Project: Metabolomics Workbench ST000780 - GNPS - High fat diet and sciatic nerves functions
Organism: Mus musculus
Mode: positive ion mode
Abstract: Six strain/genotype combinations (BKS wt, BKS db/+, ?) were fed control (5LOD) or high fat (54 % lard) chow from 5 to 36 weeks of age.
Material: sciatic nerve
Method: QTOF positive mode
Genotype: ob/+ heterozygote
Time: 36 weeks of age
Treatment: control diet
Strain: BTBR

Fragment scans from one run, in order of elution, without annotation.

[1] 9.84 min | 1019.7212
116.968: 6
195.036: 100
825.678: 5
1019.722: 84

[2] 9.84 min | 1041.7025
401.288: 6
402.292: 4
427.304: 9
429.319: 7
430.324: 5
595.583: 4
604.602: 3
605.597: 4
612.587: 4
613.582: 3
613.606: 4
622.608: 19
623.612: 28
640.620: 37
641.624: 66
754.613: 3
847.676: 100
988.758: 4
1006.878: 9
1023.888: 41
1024.894: 8
1041.713: 20

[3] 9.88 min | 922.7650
463.375: 1
465.357: 5
467.373: 5
477.395: 2
481.351: 2
491.374: 3
493.388: 11
503.406: 2
507.370: 1
509.381: 5
575.502: 10
577.519: 9
591.500: 2
603.531: 5
651.540: 1
735.632: 2
737.653: 2
739.654: 1
746.629: 2
777.682: 4
863.650: 2
922.762: 100

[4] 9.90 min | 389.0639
116.969: 31
134.980: 5
195.037: 100
371.055: 17
389.067: 5

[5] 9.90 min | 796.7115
493.435: 1
495.428: 3
496.435: 3
497.437: 3
498.444: 1
520.445: 2
521.444: 5
522.453: 12
523.461: 20
524.464: 17
525.466: 13
548.471: 2
549.479: 6
550.480: 13
551.488: 11
552.493: 6
553.496: 3
577.510: 4
578.505: 2
579.514: 3
779.685: 2
796.717: 100

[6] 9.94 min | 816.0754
184.074: 100
185.078: 4
604.029: 3
816.074: 6

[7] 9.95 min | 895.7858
261.222: 5
287.239: 4
311.257: 4
337.275: 7
338.280: 4
573.487: 39
574.491: 66
595.471: 12
596.474: 23
597.485: 52
598.490: 100
599.502: 43
600.505: 87
601.514: 5
602.524: 10
623.500: 11
624.505: 28
712.627: 4
836.618: 8
860.724: 11
878.729: 99
892.882: 4

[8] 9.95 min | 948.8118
339.290: 10
463.380: 11
465.395: 14
491.372: 41
493.388: 100
503.409: 47
504.416: 11
505.423: 22
507.366: 20
509.383: 19
533.418: 10
601.517: 66
603.534: 97
617.514: 10
679.569: 11
761.652: 13
763.663: 17
772.641: 9
785.668: 20
792.666: 17
802.693: 11
803.695: 52

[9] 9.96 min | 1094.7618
184.074: 5
649.631: 6
650.633: 6
667.643: 3
668.645: 4
900.738: 100
1059.916: 3
1076.930: 41
1077.936: 4
1094.763: 33

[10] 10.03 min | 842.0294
184.075: 100
259.061: 8
265.271: 5
554.478: 4
573.494: 19
601.529: 8
629.988: 24
743.006: 13
811.686: 31
824.021: 18
824.063: 5
842.032: 32

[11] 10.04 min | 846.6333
545.454: 4
546.459: 14
547.467: 31
548.474: 53
549.479: 64
550.489: 26
551.493: 26
571.470: 7
572.474: 23
573.483: 59
574.489: 91
575.492: 100
576.505: 8
577.507: 11
600.506: 13
601.511: 21
602.520: 7
603.525: 10
661.612: 6
811.706: 10
829.717: 49
844.017: 4

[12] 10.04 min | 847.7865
546.458: 6
547.465: 21
548.471: 40
549.479: 59
550.485: 65
551.493: 23
552.495: 18
572.474: 9
573.481: 39
574.488: 80
575.494: 100
576.498: 92
577.510: 9
578.516: 9
600.505: 6
601.509: 13
602.514: 18
603.523: 7
604.529: 7
662.611: 13
812.708: 7
830.721: 58

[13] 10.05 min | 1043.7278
849.692: 100
1043.726: 11

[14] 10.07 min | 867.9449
88.079: 6
269.230: 6
550.494: 7
552.504: 12
563.790: 27
565.818: 14
576.544: 7
580.502: 14
580.547: 26
583.490: 21
611.875: 7
611.886: 7
613.873: 17
662.659: 5
683.601: 15
684.602: 25
808.591: 63
837.694: 100
850.790: 11

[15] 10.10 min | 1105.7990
59.062: 5
195.037: 16
253.088: 100
825.720: 7
826.698: 4
863.666: 11
911.781: 22
1028.812: 5
1070.926: 24
1087.901: 10
1087.946: 39
1087.984: 20
1088.965: 7
1089.893: 17
1089.928: 26
1102.448: 4
1105.807: 16

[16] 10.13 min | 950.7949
265.252: 1
381.300: 1
449.362: 2
463.378: 2
464.383: 1
465.392: 3
491.372: 2
493.387: 20
509.382: 10
521.420: 1
601.514: 1
602.527: 1
603.532: 19
605.538: 2
619.527: 3
679.572: 3
763.667: 5
773.621: 2
774.658: 3
791.668: 2
792.667: 2
950.796: 100

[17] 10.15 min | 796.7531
495.438: 5
496.441: 10
497.445: 11
521.455: 24
522.457: 82
523.462: 100
524.474: 53
525.476: 55
549.484: 16
550.488: 64
551.494: 79
552.506: 10
553.507: 12
578.521: 6
579.526: 10

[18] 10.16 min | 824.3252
521.460: 3
522.462: 12
523.466: 22
524.467: 21
525.471: 7
526.481: 6
547.470: 5
548.473: 26
549.477: 61
550.484: 95
551.492: 100
552.496: 86
553.501: 14
576.509: 9
577.509: 27
578.511: 29
579.516: 10
580.530: 5
806.718: 7

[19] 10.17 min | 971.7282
116.968: 4
143.119: 4
195.036: 100
575.509: 9
625.524: 4
825.687: 3
846.534: 7
846.575: 4
851.690: 6
872.714: 12
889.730: 6
902.712: 8
906.632: 8
911.714: 20
954.686: 9
954.754: 3
971.726: 85

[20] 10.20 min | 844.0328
86.098: 7
184.073: 100
185.071: 4
549.499: 16
571.476: 15
573.481: 13
575.494: 7
575.521: 7
577.535: 4
659.582: 9
680.000: 7

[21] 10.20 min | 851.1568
237.223: 9
265.254: 9
547.466: 44
548.482: 14
549.480: 71
550.483: 50
551.489: 44
552.496: 34
553.500: 21
573.480: 47
574.486: 9
575.496: 76
576.502: 64
577.501: 100
578.511: 100
579.516: 58
597.487: 12
601.517: 30
603.531: 18
604.522: 9
833.738: 21
846.754: 15

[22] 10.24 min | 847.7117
237.222: 5
263.237: 6
313.274: 3
547.469: 49
548.471: 66
549.483: 54
550.486: 71
551.499: 5
552.506: 8
573.484: 59
574.486: 82
575.497: 80
576.500: 100
577.516: 4
578.517: 7
601.515: 14
602.519: 33
603.530: 3
604.535: 8
812.714: 7
830.725: 36
845.033: 7

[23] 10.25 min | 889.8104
59.063: 61
237.221: 12
245.225: 9
263.236: 19
265.253: 14
311.261: 11
313.272: 9
319.258: 10
337.273: 12
339.287: 22
571.639: 11
573.480: 95
575.494: 100
576.506: 8
577.068: 10
577.511: 44
599.499: 80
601.509: 99
603.522: 10
837.724: 15
855.732: 39
872.755: 24

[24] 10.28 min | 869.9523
184.072: 56
185.071: 11
207.994: 16
313.267: 5
523.457: 31
523.489: 31
535.473: 100
537.490: 87
549.489: 48
572.472: 33
573.479: 46
574.497: 26
852.715: 24
866.868: 64

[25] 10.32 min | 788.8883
184.073: 19
185.076: 1
603.533: 1
788.890: 100

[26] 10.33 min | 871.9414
184.074: 68
185.076: 7
535.464: 7
547.470: 6
549.485: 23
561.483: 16
563.500: 7
571.465: 7
572.472: 12
573.488: 83
574.487: 43
575.502: 100
576.505: 20
577.519: 23
598.497: 11
599.502: 55
600.505: 32
601.516: 44
603.524: 7
686.600: 6
854.740: 39
855.740: 32

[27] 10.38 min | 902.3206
184.074: 12
577.513: 5
578.520: 5
579.523: 6
580.519: 3
596.847: 3
597.863: 70
598.856: 3
600.504: 5
601.514: 30
602.518: 51
603.525: 25
604.530: 23
605.547: 7
606.534: 3
612.894: 3
613.892: 38
614.895: 3
866.768: 3
884.774: 12
885.777: 6
902.318: 100

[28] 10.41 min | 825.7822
524.476: 10
525.477: 17
526.481: 13
549.488: 11
550.488: 48
551.493: 100
552.498: 100
553.507: 39
554.510: 31
578.522: 8
579.523: 19
580.529: 19

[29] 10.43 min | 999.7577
116.969: 5
143.116: 4
195.036: 100
575.503: 5
939.753: 13
982.671: 7
999.750: 71

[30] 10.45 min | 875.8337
263.237: 6
265.253: 7
266.256: 4
339.289: 5
574.488: 5
575.497: 82
576.501: 100
577.513: 52
578.515: 63
601.513: 56
602.517: 79
603.530: 49
604.531: 70
840.746: 7
858.756: 42
872.975: 8

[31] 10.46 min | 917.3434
611.876: 11
612.882: 100
613.889: 65
614.893: 7
917.338: 95

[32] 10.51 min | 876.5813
265.251: 3
575.501: 45
576.504: 100
577.508: 100
578.520: 57
579.523: 54
601.517: 21
602.520: 64
603.524: 75
604.536: 41
605.539: 45
841.751: 4
859.762: 25
873.974: 5

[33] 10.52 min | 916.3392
610.870: 6
611.876: 65
612.883: 59
613.888: 24
614.893: 3
916.333: 100

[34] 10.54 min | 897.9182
265.250: 11
325.277: 5
339.287: 13
573.487: 6
575.497: 60
589.513: 100
591.529: 75
600.502: 10
601.517: 77
603.529: 90
615.536: 34
617.547: 58
629.528: 7
810.597: 7
853.753: 12
862.761: 13
862.804: 10
871.743: 6
871.783: 10
880.721: 6
880.765: 6
888.816: 10

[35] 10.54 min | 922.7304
88.077: 1
89.077: 1
577.520: 1
578.517: 1
601.511: 1
603.531: 1
613.894: 1
614.891: 1
615.885: 1
615.909: 1
616.911: 3
617.900: 1
617.927: 1
621.544: 2
622.563: 1
633.857: 1
739.675: 1
837.656: 1
863.643: 3
887.816: 1
905.830: 1
922.731: 100

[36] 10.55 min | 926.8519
289.253: 5
339.289: 6
575.501: 4
577.517: 9
599.502: 35
601.517: 48
603.532: 60
625.519: 3
627.531: 100
629.548: 67
631.563: 14
653.547: 8
891.775: 10
909.787: 60
923.831: 5

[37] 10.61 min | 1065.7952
116.968: 4
195.036: 100
577.506: 4
577.530: 3
578.531: 4
603.540: 6
851.787: 6
855.734: 5
855.776: 3
871.696: 22
871.741: 4
876.786: 5
877.800: 11
878.825: 3
879.796: 4
881.763: 18
882.765: 6
883.763: 8
907.768: 43
1047.889: 6
1048.885: 6
1065.792: 63

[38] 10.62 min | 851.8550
239.238: 4
549.486: 4
550.490: 8
551.500: 48
552.503: 64
577.515: 71
578.518: 100
579.531: 3
580.532: 6
834.758: 5
849.050: 4

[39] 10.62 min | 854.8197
551.500: 14
552.503: 25
553.505: 32
554.509: 41
555.514: 20
577.517: 17
578.517: 41
579.522: 71
580.525: 100
581.527: 70

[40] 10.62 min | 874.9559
184.073: 6
575.501: 100
577.516: 43
601.515: 49
603.529: 36
689.639: 23
857.755: 9

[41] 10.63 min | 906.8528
603.533: 5
604.534: 30
605.539: 76
606.541: 100
607.545: 62
881.751: 7
889.801: 8

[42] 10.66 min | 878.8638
265.253: 4
266.257: 4
575.501: 3
576.506: 9
577.515: 59
578.519: 100
579.522: 100
580.535: 4
581.537: 4
603.532: 32
604.535: 76
605.538: 83
606.552: 5
607.555: 7
861.779: 13
875.979: 5

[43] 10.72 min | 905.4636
602.522: 4
603.533: 25
604.537: 75
605.540: 100
606.544: 47
607.555: 6
887.796: 3
888.796: 5

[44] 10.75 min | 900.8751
184.074: 10
601.517: 100
603.533: 48
883.766: 13

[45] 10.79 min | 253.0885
59.064: 43
116.969: 74
134.978: 7
195.037: 100
253.091: 9

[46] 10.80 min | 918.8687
601.519: 4
602.520: 13
603.529: 28
604.538: 47
605.541: 49
617.548: 28
618.553: 87
619.557: 100
620.568: 12
621.570: 14
901.809: 14
915.888: 3

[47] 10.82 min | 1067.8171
184.073: 6
195.036: 68
872.711: 13
873.711: 100
909.785: 22

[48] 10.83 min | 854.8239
551.503: 18
552.506: 55
553.510: 52
579.533: 25
580.538: 92
581.542: 100

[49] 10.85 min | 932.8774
603.533: 23
604.537: 63
605.540: 63
631.564: 32
632.567: 92
633.571: 100
915.827: 15
929.856: 3

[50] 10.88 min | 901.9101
184.074: 14
601.516: 49
602.519: 100
603.538: 23
604.535: 44
883.770: 9
884.773: 17

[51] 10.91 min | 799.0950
217.018: 59
393.037: 4
411.047: 100
587.061: 5
605.076: 29
799.104: 17

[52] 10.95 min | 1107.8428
116.968: 2
195.036: 46
259.064: 11
871.772: 37
1107.844: 100

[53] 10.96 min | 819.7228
184.074: 15
195.036: 7
521.437: 6
522.452: 8
537.513: 2
537.530: 6
547.473: 19
548.474: 26
563.532: 24
573.489: 6
574.511: 5
576.492: 3
577.515: 3
633.582: 3
634.584: 31
640.608: 3
704.638: 6
760.576: 3
760.614: 3
761.584: 42
802.675: 3
819.718: 100

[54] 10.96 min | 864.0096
563.538: 51
564.541: 100
577.518: 7
578.520: 15
589.553: 24
590.557: 55
591.569: 3
592.571: 8
604.537: 8
846.797: 20

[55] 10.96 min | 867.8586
253.254: 5
578.681: 4
579.531: 79
580.535: 100
581.912: 3
582.116: 9
582.303: 4
582.484: 3
865.035: 4

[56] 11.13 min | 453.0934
195.036: 3
217.017: 28
259.064: 100
453.089: 30

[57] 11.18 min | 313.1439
59.060: 3
59.063: 6
65.041: 8
91.055: 76
105.029: 16
121.025: 4
149.023: 100
187.030: 7
205.085: 30
240.128: 7
256.100: 4
267.094: 8
269.038: 9
277.215: 3
278.227: 3
284.096: 5
285.106: 5
295.085: 20
295.207: 6
296.158: 3
296.197: 12
296.234: 19

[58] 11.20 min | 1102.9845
369.353: 1
547.470: 5
549.486: 10
551.501: 4
573.481: 6
575.499: 14
577.519: 13
601.520: 1
603.534: 3
803.711: 7
805.710: 1
811.701: 1
829.722: 19
831.711: 1
831.748: 3
857.759: 2
907.782: 2
908.706: 1
908.776: 9
1042.723: 1
1085.980: 5
1102.984: 100

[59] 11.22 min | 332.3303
58.068: 2
88.076: 1
91.056: 10
100.115: 1
105.035: 2
105.055: 1
119.089: 3
121.099: 2
139.110: 1
149.022: 2
149.060: 12
150.025: 1
240.268: 17
271.935: 2
291.221: 1
297.193: 1
297.236: 1
302.171: 1
315.143: 3
315.225: 3
315.244: 3
332.331: 100

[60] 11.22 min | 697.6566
59.064: 63
549.915: 3
577.523: 19
582.553: 11
599.495: 43
599.506: 20
697.657: 100

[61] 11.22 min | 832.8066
257.248: 1
533.528: 31
535.542: 42
547.488: 2
559.547: 26
561.559: 37
647.599: 3
717.679: 2
815.778: 3
830.147: 1
832.810: 100

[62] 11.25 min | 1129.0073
195.039: 1
237.084: 8
238.089: 1
339.286: 1
547.463: 2
549.483: 2
573.485: 10
575.500: 13
577.519: 11
599.501: 2
601.518: 6
603.532: 5
605.530: 1
829.727: 13
831.736: 1
831.756: 1
855.734: 24
857.756: 7
872.810: 1
1111.973: 3
1112.039: 1
1129.006: 100

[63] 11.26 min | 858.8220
184.074: 16
369.357: 3
370.352: 4
535.545: 2
559.543: 32
561.558: 50
563.574: 4
585.553: 2
587.574: 10
673.612: 2
738.577: 6
798.599: 6
841.796: 7
858.819: 100
